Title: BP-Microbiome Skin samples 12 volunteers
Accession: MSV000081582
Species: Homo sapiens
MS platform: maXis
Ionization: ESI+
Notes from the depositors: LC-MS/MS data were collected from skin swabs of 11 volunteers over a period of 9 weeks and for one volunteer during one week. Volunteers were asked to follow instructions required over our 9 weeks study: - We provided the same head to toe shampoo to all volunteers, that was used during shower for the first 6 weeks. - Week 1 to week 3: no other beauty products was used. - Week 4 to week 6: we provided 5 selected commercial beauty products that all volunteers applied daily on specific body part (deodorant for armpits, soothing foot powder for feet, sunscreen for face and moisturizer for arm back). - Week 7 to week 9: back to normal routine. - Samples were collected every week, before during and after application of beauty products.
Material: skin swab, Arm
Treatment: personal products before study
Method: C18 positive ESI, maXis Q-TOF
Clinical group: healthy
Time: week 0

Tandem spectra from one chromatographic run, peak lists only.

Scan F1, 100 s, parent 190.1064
```text
130.0824 <100%>
190.1063 <79%>
167.9767 <46%>
143.9987 <46%>
116.0661 <41%>
118.0686 <39%>
185.0011 <39%>
139.9813 <38%>
165.9789 <37%>
172.0885 <36%>
180.0141 <35%>
166.9817 <34%>
157.0464 <25%>
149.9525 <24%>
```

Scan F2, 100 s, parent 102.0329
```text
88.0223 <100%>
84.9633 <53%>
97.0266 <21%>
```

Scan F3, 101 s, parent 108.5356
```text
106.0322 <100%>
87.0035 <95%>
86.0064 <74%>
101.9195 <56%>
```

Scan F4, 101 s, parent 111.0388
```text
97.0260 <100%>
88.0253 <63%>
91.0304 <61%>
99.0115 <52%>
111.0354 <52%>
79.0187 <50%>
90.0091 <48%>
96.0100 <46%>
109.0335 <43%>
90.0430 <39%>
88.0024 <36%>
76.9594 <4%>
```

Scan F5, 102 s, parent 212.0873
```text
212.0885 <100%>
189.0927 <62%>
183.1158 <48%>
85.0970 <42%>
157.0313 <38%>
153.1028 <36%>
193.0071 <33%>
187.9572 <32%>
193.9511 <32%>
143.9962 <30%>
144.0511 <19%>
191.2199 <9%>
```

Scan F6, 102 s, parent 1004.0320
```text
943.9931 <100%>
945.0089 <68%>
183.1078 <58%>
84.0841 <52%>
402.2340 <46%>
567.0131 <41%>
707.1575 <41%>
694.9045 <40%>
820.4595 <37%>
924.8786 <37%>
468.8680 <34%>
592.9257 <33%>
778.9417 <32%>
755.8355 <31%>
```

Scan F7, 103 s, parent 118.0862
```text
118.0845 <100%>
98.9867 <30%>
108.9526 <29%>
99.9542 <19%>
108.9795 <13%>
```

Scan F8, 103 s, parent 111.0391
```text
96.0105 <100%>
99.0146 <40%>
87.0029 <40%>
97.0289 <39%>
74.9790 <31%>
108.0146 <22%>
102.0278 <14%>
107.9444 <10%>
```

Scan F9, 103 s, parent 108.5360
```text
96.0090 <100%>
98.0120 <99%>
87.0035 <48%>
81.9379 <41%>
```

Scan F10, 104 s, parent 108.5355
```text
96.0092 <100%>
89.0066 <89%>
97.0129 <88%>
87.0021 <82%>
88.0191 <78%>
98.1026 <40%>
87.9669 <32%>
97.9609 <25%>
```

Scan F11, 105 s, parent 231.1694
```text
231.1706 <100%>
220.1217 <27%>
182.0602 <25%>
172.0958 <24%>
189.1282 <20%>
213.0015 <19%>
207.0696 <19%>
185.0199 <18%>
190.9973 <18%>
185.1606 <17%>
188.1149 <16%>
175.1214 <16%>
132.0964 <15%>
170.0836 <14%>
```

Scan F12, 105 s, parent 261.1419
```text
261.1382 <100%>
86.0944 <86%>
221.0461 <33%>
109.1041 <31%>
152.1033 <31%>
129.0932 <29%>
130.0640 <27%>
133.0978 <27%>
132.0978 <27%>
220.0097 <24%>
198.1092 <23%>
174.0707 <22%>
244.1191 <22%>
185.0470 <22%>
```

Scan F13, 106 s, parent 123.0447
```text
91.0266 <100%>
88.0229 <75%>
95.0453 <65%>
111.0521 <54%>
100.1033 <39%>
```

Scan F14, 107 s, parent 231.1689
```text
231.1671 <100%>
154.9953 <38%>
205.1404 <31%>
207.1355 <30%>
185.1675 <26%>
213.2192 <25%>
122.0216 <23%>
162.0101 <22%>
87.0390 <20%>
208.9734 <20%>
113.0681 <19%>
229.1490 <19%>
188.8905 <10%>
224.1571 <7%>
```

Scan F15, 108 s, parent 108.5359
```text
98.0160 <100%>
106.0301 <91%>
96.0071 <88%>
99.0045 <85%>
90.9459 <82%>
99.0856 <18%>
```

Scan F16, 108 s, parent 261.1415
```text
132.1025 <100%>
142.0468 <40%>
159.9669 <39%>
244.1177 <36%>
199.1122 <31%>
200.1964 <31%>
98.0573 <29%>
159.1007 <28%>
162.0100 <28%>
221.0458 <28%>
130.0504 <27%>
239.0610 <27%>
244.1408 <27%>
125.0707 <25%>
```

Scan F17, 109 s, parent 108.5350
```text
97.0265 <100%>
96.0090 <90%>
87.0000 <72%>
99.1053 <44%>
99.9124 <22%>
```

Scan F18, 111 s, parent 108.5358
```text
87.0031 <100%>
86.0054 <63%>
98.0163 <50%>
93.0520 <40%>
90.9470 <39%>
96.0110 <34%>
98.9649 <17%>
```

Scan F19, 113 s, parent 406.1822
```text
183.1115 <100%>
406.1823 <70%>
388.6596 <49%>
272.1151 <47%>
309.1306 <47%>
301.1267 <46%>
178.0590 <45%>
194.0883 <45%>
342.0047 <42%>
391.3447 <42%>
171.1404 <42%>
211.1013 <42%>
157.1185 <41%>
262.1325 <40%>
```

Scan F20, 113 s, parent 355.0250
```text
355.0286 <100%>
267.0463 <49%>
296.0326 <41%>
224.0649 <37%>
107.9588 <34%>
249.0374 <34%>
99.0896 <32%>
134.9910 <32%>
330.8875 <31%>
189.1611 <29%>
181.0905 <28%>
127.0371 <26%>
190.9973 <26%>
204.0287 <26%>
```

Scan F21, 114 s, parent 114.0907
```text
114.0904 <100%>
114.0701 <24%>
113.0195 <23%>
113.8494 <8%>
```

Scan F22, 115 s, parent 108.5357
```text
87.0043 <100%>
96.0094 <92%>
81.0388 <90%>
97.0246 <74%>
97.9884 <65%>
99.0777 <18%>
```

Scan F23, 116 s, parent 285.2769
```text
285.2754 <100%>
153.1299 <49%>
85.1007 <45%>
280.0722 <45%>
163.1659 <41%>
213.1641 <41%>
173.0834 <40%>
216.0588 <36%>
103.0727 <32%>
177.1635 <32%>
215.2006 <31%>
283.2015 <31%>
78.0304 <30%>
121.0814 <29%>
```

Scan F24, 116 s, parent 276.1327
```text
276.1329 <100%>
257.2480 <75%>
188.0690 <63%>
202.1109 <50%>
164.8921 <47%>
236.0829 <47%>
211.0910 <47%>
99.0421 <45%>
189.0600 <42%>
225.0778 <40%>
215.1306 <40%>
218.9495 <37%>
232.8169 <37%>
179.1163 <37%>
```

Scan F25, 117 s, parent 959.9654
```text
959.9604 <100%>
170.0785 <41%>
223.0781 <40%>
585.2591 <40%>
775.6996 <39%>
378.1617 <36%>
887.6158 <35%>
782.3411 <32%>
717.8658 <31%>
735.7494 <31%>
397.9516 <31%>
882.9432 <29%>
366.1395 <27%>
516.1071 <27%>
```

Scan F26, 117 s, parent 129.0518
```text
129.0514 <100%>
127.0528 <94%>
98.0101 <78%>
86.0976 <70%>
82.0765 <55%>
```

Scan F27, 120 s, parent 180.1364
```text
162.0088 <100%>
123.0448 <67%>
163.0354 <59%>
164.9916 <58%>
139.9601 <53%>
152.9946 <43%>
139.0374 <40%>
157.9744 <35%>
165.0836 <33%>
96.9698 <30%>
166.0197 <6%>
```

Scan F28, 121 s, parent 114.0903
```text
114.0908 <100%>
114.1105 <17%>
114.0531 <12%>
```

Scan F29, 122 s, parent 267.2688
```text
207.0983 <100%>
109.0605 <97%>
209.0798 <95%>
232.0955 <95%>
185.9974 <83%>
245.0207 <83%>
220.9158 <73%>
249.1516 <73%>
98.9570 <70%>
186.1113 <70%>
245.1140 <67%>
115.0723 <62%>
159.0882 <59%>
207.0153 <59%>
```

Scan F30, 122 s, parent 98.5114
```text
88.0229 <100%>
79.0204 <85%>
90.1185 <72%>
87.0013 <67%>
```

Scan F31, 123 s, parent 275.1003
```text
202.0826 <100%>
111.0772 <92%>
185.0779 <87%>
258.1555 <71%>
188.0729 <69%>
159.0936 <58%>
156.0811 <54%>
148.0776 <52%>
220.9483 <51%>
99.0539 <45%>
275.0994 <45%>
189.0735 <41%>
129.1090 <40%>
154.0636 <40%>
```

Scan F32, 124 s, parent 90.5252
```text
88.0222 <100%>
79.0186 <29%>
82.1035 <9%>
```

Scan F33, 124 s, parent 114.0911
```text
114.0921 <100%>
79.9669 <21%>
```

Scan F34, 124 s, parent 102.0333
```text
88.0233 <100%>
97.0265 <40%>
84.9577 <22%>
```

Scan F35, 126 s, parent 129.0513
```text
98.5115 <100%>
129.0530 <63%>
108.5337 <56%>
110.0300 <42%>
```

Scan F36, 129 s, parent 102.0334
```text
79.0158 <100%>
88.0202 <53%>
97.0286 <48%>
88.1255 <15%>
```

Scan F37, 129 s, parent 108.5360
```text
87.0020 <100%>
104.0194 <86%>
98.8760 <42%>
```

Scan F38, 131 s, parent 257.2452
```text
184.8336 <100%>
103.0768 <95%>
139.0773 <85%>
198.0646 <84%>
153.1251 <79%>
137.0917 <78%>
211.9932 <74%>
239.1473 <71%>
234.0653 <67%>
97.0991 <64%>
153.0980 <62%>
199.0955 <59%>
239.1258 <59%>
239.0121 <58%>
```

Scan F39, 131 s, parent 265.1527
```text
265.1506 <100%>
105.0519 <42%>
231.1638 <36%>
129.0640 <35%>
166.0826 <35%>
183.9886 <32%>
112.9942 <28%>
247.1445 <28%>
249.1267 <27%>
259.0188 <26%>
185.0147 <26%>
110.0698 <25%>
161.0072 <20%>
167.0871 <16%>
```

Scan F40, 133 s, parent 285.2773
```text
285.2782 <100%>
85.1007 <55%>
97.0991 <48%>
127.1447 <42%>
257.9129 <40%>
188.1727 <40%>
208.1668 <40%>
178.1174 <38%>
266.0792 <38%>
120.0794 <38%>
136.1437 <36%>
212.9987 <35%>
91.0532 <34%>
246.9351 <33%>
```

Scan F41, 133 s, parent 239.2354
```text
181.0805 <100%>
197.0308 <41%>
214.1375 <38%>
97.9904 <34%>
202.1081 <34%>
170.9663 <32%>
172.0884 <31%>
197.0838 <28%>
99.1213 <28%>
140.9921 <24%>
211.9440 <22%>
136.1205 <13%>
196.8801 <11%>
```

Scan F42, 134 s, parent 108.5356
```text
98.0121 <100%>
87.0018 <94%>
86.0072 <88%>
107.0170 <80%>
93.8630 <42%>
```

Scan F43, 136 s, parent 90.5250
```text
88.0210 <100%>
88.0546 <20%>
```

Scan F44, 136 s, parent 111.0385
```text
97.0266 <100%>
87.0029 <98%>
99.0142 <75%>
96.0110 <62%>
88.0239 <59%>
109.0335 <31%>
98.9273 <23%>
```

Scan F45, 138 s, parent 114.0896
```text
114.0907 <100%>
97.0364 <16%>
```

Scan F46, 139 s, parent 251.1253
```text
251.1216 <100%>
235.1156 <46%>
93.0692 <44%>
157.0263 <36%>
235.1369 <35%>
103.0747 <33%>
120.0598 <32%>
169.1180 <30%>
175.0346 <30%>
248.0421 <30%>
149.9364 <29%>
247.9607 <28%>
99.1232 <26%>
233.2234 <24%>
```

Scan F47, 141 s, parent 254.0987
```text
172.0965 <100%>
254.0957 <75%>
194.0852 <25%>
172.1327 <17%>
200.1092 <16%>
210.7560 <15%>
237.2143 <15%>
97.9884 <13%>
166.0197 <12%>
167.1383 <11%>
219.2142 <10%>
168.0056 <9%>
```

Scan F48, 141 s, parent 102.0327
```text
79.0154 <100%>
100.0297 <66%>
97.0290 <60%>
84.9607 <58%>
88.0212 <49%>
79.0452 <9%>
```

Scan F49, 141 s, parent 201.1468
```text
86.0968 <100%>
132.1024 <83%>
177.9714 <68%>
148.9789 <57%>
158.0943 <53%>
111.0479 <48%>
115.9804 <47%>
135.9743 <46%>
137.0962 <42%>
180.0220 <42%>
164.1398 <41%>
128.9509 <41%>
159.9694 <39%>
192.9584 <39%>
```

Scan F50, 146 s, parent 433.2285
```text
284.1227 <100%>
302.1396 <74%>
433.2238 <57%>
203.0955 <42%>
175.0680 <42%>
353.0890 <40%>
386.2139 <40%>
286.0051 <39%>
286.1228 <38%>
287.0247 <36%>
282.9439 <34%>
190.1028 <33%>
231.1757 <33%>
375.1138 <33%>
```

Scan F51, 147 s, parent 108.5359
```text
98.0140 <100%>
96.0071 <89%>
87.0038 <80%>
```

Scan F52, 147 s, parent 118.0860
```text
118.0855 <100%>
117.9714 <22%>
116.9639 <18%>
118.1269 <10%>
```

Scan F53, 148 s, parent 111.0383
```text
87.0022 <100%>
99.0145 <69%>
96.0091 <34%>
88.0250 <34%>
100.0278 <33%>
79.0169 <28%>
90.0166 <16%>
```

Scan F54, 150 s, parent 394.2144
```text
394.2120 <100%>
227.1704 <30%>
362.6826 <28%>
273.0442 <25%>
335.1648 <25%>
282.0487 <25%>
381.1948 <24%>
311.1894 <23%>
378.1773 <23%>
136.0718 <22%>
363.2052 <22%>
372.9917 <22%>
252.1290 <22%>
357.0186 <21%>
```

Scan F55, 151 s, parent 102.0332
```text
97.0275 <100%>
79.0160 <77%>
88.0210 <21%>
```

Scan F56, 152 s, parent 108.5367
```text
105.0172 <100%>
87.0019 <83%>
96.0207 <78%>
89.9619 <68%>
91.9469 <55%>
```

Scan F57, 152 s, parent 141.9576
```text
82.0261 <100%>
118.0253 <64%>
118.9666 <64%>
135.9813 <59%>
123.0779 <48%>
```

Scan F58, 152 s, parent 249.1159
```text
249.1170 <100%>
115.0766 <67%>
195.9801 <54%>
218.9465 <47%>
137.0590 <46%>
206.1039 <45%>
213.1291 <45%>
133.0967 <43%>
165.9992 <41%>
172.0987 <40%>
233.1171 <39%>
159.9745 <37%>
185.1281 <37%>
231.1696 <37%>
```

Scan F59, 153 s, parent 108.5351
```text
98.5115 <100%>
88.5178 <20%>
89.9638 <19%>
97.5189 <19%>
89.5062 <17%>
97.0266 <16%>
87.0038 <13%>
```

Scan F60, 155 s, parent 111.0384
```text
99.0119 <100%>
87.0025 <52%>
89.0048 <47%>
105.0132 <43%>
81.9344 <42%>
109.0398 <36%>
90.9034 <18%>
98.8820 <17%>
```

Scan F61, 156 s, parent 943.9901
```text
943.9800 <100%>
669.9738 <29%>
249.1361 <23%>
715.9235 <21%>
726.6599 <18%>
558.0083 <17%>
815.4797 <17%>
847.2383 <17%>
341.1600 <16%>
549.2336 <16%>
942.4825 <16%>
602.2321 <15%>
835.1249 <15%>
395.2874 <15%>
```

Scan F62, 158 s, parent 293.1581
```text
293.1573 <100%>
101.0603 <47%>
190.1200 <47%>
160.0612 <46%>
233.1294 <37%>
223.8151 <29%>
276.1670 <28%>
163.0263 <25%>
235.0517 <21%>
271.0342 <21%>
123.1199 <19%>
131.0863 <19%>
178.9727 <19%>
189.0436 <19%>
```

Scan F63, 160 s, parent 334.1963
```text
160.1325 <100%>
334.1966 <19%>
161.1342 <16%>
316.1824 <16%>
183.1108 <13%>
247.1658 <13%>
147.0747 <12%>
173.1280 <11%>
175.0700 <10%>
129.0661 <9%>
86.0972 <8%>
125.1375 <8%>
176.0751 <7%>
257.1432 <6%>
```

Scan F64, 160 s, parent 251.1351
```text
191.1036 <100%>
251.1334 <36%>
193.1092 <20%>
192.1054 <15%>
89.9846 <13%>
116.9974 <11%>
233.1901 <10%>
216.1085 <9%>
189.8370 <7%>
194.1560 <7%>
216.0354 <7%>
192.0648 <6%>
213.0422 <6%>
209.0195 <2%>
```

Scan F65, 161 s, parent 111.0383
```text
99.0124 <100%>
88.0222 <88%>
87.0011 <70%>
86.9092 <30%>
102.0319 <29%>
96.0890 <21%>
77.9953 <15%>
101.1003 <13%>
```

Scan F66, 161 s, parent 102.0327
```text
88.0220 <100%>
78.8986 <63%>
90.8882 <62%>
97.0305 <56%>
79.0169 <51%>
```

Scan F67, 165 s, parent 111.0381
```text
96.0051 <100%>
87.0000 <94%>
98.0238 <91%>
99.0141 <82%>
```

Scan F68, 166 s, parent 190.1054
```text
190.1036 <100%>
167.9515 <78%>
105.0295 <65%>
148.9887 <61%>
116.0747 <58%>
146.0575 <55%>
157.0837 <54%>
158.0469 <54%>
169.0508 <49%>
131.0931 <48%>
109.0647 <47%>
106.0322 <46%>
151.0632 <42%>
130.0799 <40%>
```

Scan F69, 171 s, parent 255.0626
```text
255.0628 <100%>
172.0910 <70%>
109.0979 <48%>
214.1753 <42%>
107.0890 <36%>
95.0512 <36%>
181.0771 <34%>
239.0823 <33%>
239.1810 <32%>
129.1249 <31%>
122.0831 <31%>
139.0796 <29%>
136.0787 <28%>
198.0002 <27%>
```

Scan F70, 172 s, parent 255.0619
```text
255.0642 <100%>
173.0938 <62%>
219.2113 <62%>
227.0504 <57%>
239.0826 <54%>
197.0502 <49%>
210.0525 <48%>
229.1370 <46%>
171.9841 <45%>
193.1048 <45%>
172.1014 <44%>
175.0978 <44%>
214.0414 <42%>
239.1503 <41%>
```

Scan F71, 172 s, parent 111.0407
```text
87.0042 <100%>
99.0124 <66%>
96.0071 <45%>
97.0070 <43%>
99.0421 <43%>
98.9649 <40%>
111.0402 <35%>
104.0761 <34%>
99.0994 <16%>
99.1331 <13%>
100.0616 <12%>
```

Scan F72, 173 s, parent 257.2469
```text
257.2501 <100%>
145.1268 <35%>
235.1340 <32%>
147.1141 <29%>
239.1626 <29%>
198.9693 <28%>
187.1814 <28%>
199.0898 <27%>
241.2237 <27%>
89.0611 <26%>
168.9991 <24%>
231.0277 <24%>
122.0985 <23%>
199.1600 <22%>
```

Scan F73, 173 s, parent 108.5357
```text
87.0011 <100%>
98.9828 <43%>
```

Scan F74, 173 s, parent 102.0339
```text
88.0222 <100%>
97.0283 <88%>
79.0165 <46%>
89.0479 <17%>
99.9841 <6%>
```

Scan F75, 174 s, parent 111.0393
```text
99.0117 <100%>
87.0025 <87%>
106.0342 <62%>
88.0248 <60%>
97.0266 <58%>
96.0150 <55%>
79.0170 <50%>
111.0375 <49%>
88.0061 <42%>
99.0678 <36%>
99.0303 <19%>
79.8905 <10%>
```

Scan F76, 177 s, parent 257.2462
```text
257.2430 <100%>
109.0979 <24%>
174.9322 <21%>
239.2303 <21%>
171.0313 <20%>
227.1344 <20%>
211.0680 <18%>
223.0959 <16%>
197.0280 <15%>
213.1873 <15%>
227.0775 <11%>
154.0489 <11%>
248.0923 <8%>
210.1448 <5%>
```

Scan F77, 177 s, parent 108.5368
```text
96.0110 <100%>
87.0038 <94%>
92.0480 <66%>
81.9361 <58%>
90.9489 <56%>
105.8971 <29%>
```

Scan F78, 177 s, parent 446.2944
```text
103.0741 <100%>
251.1230 <75%>
233.0870 <68%>
176.0962 <63%>
240.0951 <61%>
343.0166 <59%>
419.2064 <59%>
222.1824 <58%>
315.6801 <56%>
444.2093 <55%>
203.0163 <53%>
385.1170 <53%>
438.2048 <53%>
385.2224 <51%>
```

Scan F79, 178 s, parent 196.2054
```text
196.2048 <100%>
154.9655 <8%>
136.0717 <7%>
142.0941 <7%>
137.0823 <7%>
145.0501 <7%>
164.0609 <7%>
114.1362 <6%>
123.1154 <6%>
119.0837 <6%>
191.1457 <6%>
114.1252 <6%>
114.1276 <6%>
190.9863 <6%>
```

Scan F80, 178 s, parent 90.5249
```text
88.0266 <100%>
```

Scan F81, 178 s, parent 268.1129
```text
186.1104 <100%>
268.1114 <55%>
157.1010 <43%>
266.3255 <40%>
87.0464 <40%>
109.1061 <39%>
116.0596 <39%>
204.7931 <38%>
190.1411 <37%>
172.0967 <35%>
249.1390 <34%>
177.0894 <33%>
101.0583 <33%>
161.0600 <33%>
```

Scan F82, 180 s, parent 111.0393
```text
87.0019 <100%>
99.0110 <85%>
88.0224 <76%>
96.0061 <48%>
97.0305 <48%>
100.0317 <44%>
109.0377 <40%>
```

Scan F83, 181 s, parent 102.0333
```text
97.0263 <100%>
88.0244 <85%>
79.0180 <84%>
92.1243 <41%>
79.0505 <15%>
```

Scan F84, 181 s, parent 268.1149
```text
268.1151 <100%>
161.1005 <64%>
172.0970 <50%>
236.0830 <48%>
193.1436 <47%>
109.1000 <45%>
249.1481 <43%>
165.0939 <42%>
165.1271 <42%>
173.1122 <42%>
186.1116 <40%>
231.1319 <40%>
151.0779 <39%>
261.8387 <39%>
```

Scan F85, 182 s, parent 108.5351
```text
87.0049 <100%>
88.0211 <81%>
81.0693 <63%>
97.0070 <59%>
97.9905 <41%>
90.9413 <38%>
105.0112 <37%>
```

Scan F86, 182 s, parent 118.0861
```text
118.0872 <100%>
92.3286 <3%>
```

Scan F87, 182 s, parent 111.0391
```text
96.0086 <100%>
88.0216 <92%>
99.0145 <89%>
111.0396 <83%>
100.0327 <55%>
87.0034 <52%>
106.0320 <51%>
100.0159 <49%>
108.0209 <48%>
97.0309 <38%>
86.0202 <37%>
98.0141 <35%>
108.9693 <9%>
```

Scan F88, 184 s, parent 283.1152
```text
283.1156 <100%>
220.0809 <14%>
243.1109 <9%>
223.1257 <9%>
281.2813 <9%>
213.8439 <8%>
181.0639 <7%>
159.1234 <7%>
117.0921 <7%>
265.1382 <7%>
202.1082 <7%>
228.1272 <7%>
274.1194 <7%>
103.0727 <6%>
```

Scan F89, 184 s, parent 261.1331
```text
261.1328 <100%>
245.1367 <77%>
189.1115 <60%>
227.1246 <59%>
203.0305 <48%>
155.0658 <48%>
167.1513 <33%>
189.0628 <32%>
219.9303 <31%>
178.0856 <29%>
75.9028 <29%>
97.1002 <29%>
125.0935 <29%>
111.0417 <28%>
```

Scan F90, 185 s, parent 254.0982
```text
236.9452 <100%>
143.9940 <97%>
159.1184 <96%>
93.0674 <79%>
172.0981 <74%>
131.0840 <73%>
97.0982 <69%>
234.9695 <66%>
98.9848 <64%>
185.0390 <64%>
145.0191 <57%>
219.2086 <56%>
194.7937 <40%>
231.0248 <37%>
```

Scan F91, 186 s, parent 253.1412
```text
253.1403 <100%>
172.0969 <64%>
212.0917 <26%>
133.9652 <24%>
217.1326 <24%>
231.0955 <23%>
164.0432 <22%>
176.0409 <21%>
222.0728 <21%>
218.1327 <20%>
236.9238 <20%>
234.8202 <20%>
211.0132 <19%>
110.0719 <17%>
```
